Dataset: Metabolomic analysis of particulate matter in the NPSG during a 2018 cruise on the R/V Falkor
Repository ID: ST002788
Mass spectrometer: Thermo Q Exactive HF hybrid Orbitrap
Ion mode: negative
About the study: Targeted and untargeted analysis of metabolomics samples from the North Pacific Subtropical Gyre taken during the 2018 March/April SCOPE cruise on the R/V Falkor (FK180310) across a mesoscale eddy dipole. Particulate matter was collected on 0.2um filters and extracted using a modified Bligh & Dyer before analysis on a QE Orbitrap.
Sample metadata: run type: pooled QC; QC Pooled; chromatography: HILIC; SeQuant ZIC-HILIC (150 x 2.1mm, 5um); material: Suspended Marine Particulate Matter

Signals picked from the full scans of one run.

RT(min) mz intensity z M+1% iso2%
2.27 160.911 8.5e4 - - -
2.29 173.045 5.8e5 - - -
2.29 75.993 1.9e5 - - -
2.29 60.974 1.5e5 - - -
2.29 117.055 1.4e5 - - -
2.29 165.019 1.2e5 - - -
2.29 206.937 1.2e5 - - -
2.29 169.086 8.5e4 - - -
2.30 60.870 5.4e5 - - -
2.30 149.046 2.2e5 - - -
2.30 181.958 1.3e5 - - -
2.30 158.911 1.3e5 - - -
2.32 114.935 5.2e5 - - -
2.32 100.039 1.8e5 - - -
2.32 141.965 1.4e5 - - -
2.32 124.998 8.6e4 - - -
2.33 378.874 1.3e5 - - -
2.33 312.914 9.4e4 - - -
2.35 61.017 4.5e5 - - -
2.35 61.010 1.5e5 - - -
2.35 150.055 8.8e4 - - -
2.35 301.166 7.8e4 - - -
2.37 194.905 5.3e5 - - -
2.37 114.935 4.9e5 - - -
2.37 61.027 2.3e5 - - -
2.37 283.906 1.7e5 - - -
2.37 245.140 1.4e5 - - -
2.37 89.023 1.3e5 - - -
2.37 389.182 9.9e4 - - -
2.37 119.060 9.4e4 - - -
2.38 272.922 1.1e5 - - -
2.38 203.056 9.2e4 - - -
2.38 227.201 8.6e4 - - -
2.40 61.002 3.0e5 - - -
2.41 130.040 5.0e5 - - -
2.41 118.040 4.7e5 - - -
2.41 125.035 1.7e5 - - -
2.41 462.850 1.6e5 - - -
2.41 166.050 1.1e5 - - -
2.43 200.173 1.5e5 - - -
2.43 315.145 1.4e5 - - -
2.43 195.905 1.0e5 - - -
2.43 217.072 8.8e4 - - -
2.44 347.886 3.4e5 - - -
2.44 546.825 1.4e5 - - -
2.44 375.203 1.3e5 - - -
2.46 60.870 6.1e5 - - -
2.46 61.004 1.6e5 - - -
2.47 84.008 2.2e5 - - -
2.47 391.198 1.6e5 - - -
2.49 418.866 1.9e5 - - -
2.49 303.145 1.3e5 - - -
2.49 83.049 1.2e5 - - -
2.50 227.382 1.9e5 - - -
2.50 409.867 1.4e5 - - -
2.52 121.028 2.6e5 - - -
2.52 111.044 1.2e5 - - -
2.54 60.967 6.5e5 - - -
2.54 601.801 1.3e5 - - -
2.54 654.783 9.9e4 - - -
2.55 68.013 6.8e5 - - -
2.55 136.051 6.7e5 - - -
2.55 105.045 6.7e5 - - -
2.55 65.013 6.4e5 - - -
2.55 92.024 6.3e5 - - -
2.55 130.040 6.1e5 - - -
2.55 131.035 5.8e5 - - -
2.55 82.029 5.5e5 - - -
2.55 66.009 5.2e5 - - -
2.55 148.051 5.1e5 - - -
2.55 163.062 4.9e5 - - -
2.55 111.055 4.5e5 - - -
2.55 122.035 3.7e5 - - -
2.55 95.024 3.7e5 - - -
2.55 99.019 3.3e5 - - -
2.55 186.078 3.3e5 - - -
2.55 110.035 3.3e5 - - -
2.55 93.008 3.0e5 - - -
2.55 146.071 2.9e5 - - -
2.55 108.019 2.5e5 - - -
2.55 149.046 2.1e5 - - -
2.55 97.040 2.1e5 - - -
2.55 74.024 2.0e5 - - -
2.55 108.056 1.8e5 - - -
2.55 111.019 1.7e5 - - -
2.55 137.035 1.6e5 - - -
2.55 216.089 1.6e5 - - -
2.57 61.027 2.9e5 - - -
2.58 61.009 1.8e5 - - -
2.58 199.097 1.4e5 - - -
2.58 299.150 1.3e5 - - -
2.61 215.165 1.5e5 - - -
2.61 329.161 1.0e5 - - -
2.61 257.140 9.9e4 - - -
2.63 191.093 1.1e5 - - -
2.63 181.958 1.1e5 - - -
2.63 560.875 1.1e5 - - -
2.64 60.870 6.2e5 - - -
2.64 303.903 1.7e5 - - -
2.64 272.922 1.4e5 - - -
2.64 117.055 1.1e5 - - -
2.66 293.176 1.4e5 - - -
2.67 227.378 1.9e5 - - -
2.67 199.134 1.1e5 - - -
2.67 495.836 1.1e5 - - -
2.67 101.023 9.4e4 - - -
2.67 331.140 8.1e4 - - -
2.69 546.825 1.0e5 - - -
2.70 105.045 6.8e5 - - -
2.70 131.035 6.5e5 - - -
2.70 118.040 5.8e5 - - -
2.70 157.051 5.7e5 - - -
2.70 121.051 5.7e5 - - -
2.70 171.067 5.6e5 - - -
2.70 133.051 3.9e5 - - -
2.70 144.056 2.9e5 - - -
2.70 198.078 2.8e5 - - -
2.70 172.062 2.6e5 - - -
2.70 89.013 2.1e5 - - -
2.70 119.060 1.7e5 - - -
2.70 108.056 1.4e5 - - -
2.70 160.051 1.3e5 - - -
2.70 189.942 1.0e5 - - -
2.70 205.108 8.9e4 - - -
2.70 141.965 8.5e4 - - -
2.72 147.066 2.6e5 - - -
2.72 134.071 1.5e5 - - -
2.72 336.328 1.4e5 - - -
2.72 121.040 1.4e5 - - -
2.72 227.201 1.3e5 - - -
2.72 674.778 1.1e5 - - -
2.72 239.140 1.0e5 - - -
2.73 61.009 2.0e5 - - -
2.73 243.087 1.3e5 - - -
2.73 235.082 9.8e4 - - -
2.73 123.044 9.0e4 - - -
2.75 61.027 2.7e5 - - -
2.75 286.923 9.5e4 - - -
2.77 245.140 1.1e5 - - -
2.78 114.935 6.1e5 - - -
2.78 60.869 6.1e5 - - -
2.78 333.156 3.1e5 - - -
2.78 250.921 1.0e5 - - -
2.80 229.935 8.0e4 - - -
2.81 303.145 1.5e5 - - -
2.81 632.793 9.6e4 - - -
2.83 249.977 6.6e5 - - -
2.83 124.990 1.8e5 - - -
2.83 166.050 1.1e5 - - -
2.83 285.135 9.8e4 - - -
2.84 165.018 9.1e4 - - -
2.84 119.034 8.4e4 - - -
2.84 217.072 8.0e4 - - -
2.86 495.835 1.7e5 - - -
2.86 315.145 1.4e5 - - -
2.86 301.166 1.3e5 - - -
2.86 278.133 1.2e5 - - -
2.87 60.978 1.4e5 - - -
2.87 331.177 1.4e5 - - -
2.87 363.167 8.9e4 - - -
2.89 227.376 2.0e5 - - -
2.89 60.974 1.8e5 - - -
2.89 123.901 1.8e5 - - -
2.89 157.086 1.0e5 - - -
2.89 260.123 9.2e4 - - -
2.90 60.870 5.8e5 - - -
2.90 63.999 1.2e5 - - -
2.92 83.049 1.3e5 - - -
2.92 515.831 1.2e5 - - -
2.93 60.870 6.5e5 - - -
2.93 339.904 5.5e5 - - -
2.93 283.907 1.4e5 - - -
2.93 263.114 1.2e5 - - -
2.93 117.091 1.1e5 - - -
2.95 325.185 9.4e4 - - -
2.95 299.114 9.1e4 - - -
2.96 80.964 3.4e5 - - -
2.96 418.867 1.6e5 - - -
2.96 217.071 1.3e5 - - -
2.98 66.009 4.0e5 - - -
2.98 134.071 1.5e5 - - -
2.98 213.073 1.2e5 - - -
2.98 172.062 1.1e5 - - -
2.98 181.958 9.8e4 - - -
3.01 108.019 1.6e5 - - -
3.01 227.092 1.5e5 - - -
3.03 61.004 1.8e5 - - -
3.03 190.073 1.2e5 - - -
3.03 150.030 9.9e4 - - -
3.03 235.082 9.6e4 - - -
3.04 60.957 2.8e5 - - -
3.04 155.071 2.6e5 - - -
3.04 312.914 1.1e5 - - -
3.06 116.933 3.8e5 - - -
3.06 245.140 1.5e5 - - -
3.06 301.129 1.1e5 - - -
3.06 78.918 1.0e5 - - -
3.06 277.166 9.9e4 - - -
3.07 352.895 1.3e5 - - -
3.07 249.098 1.2e5 - - -
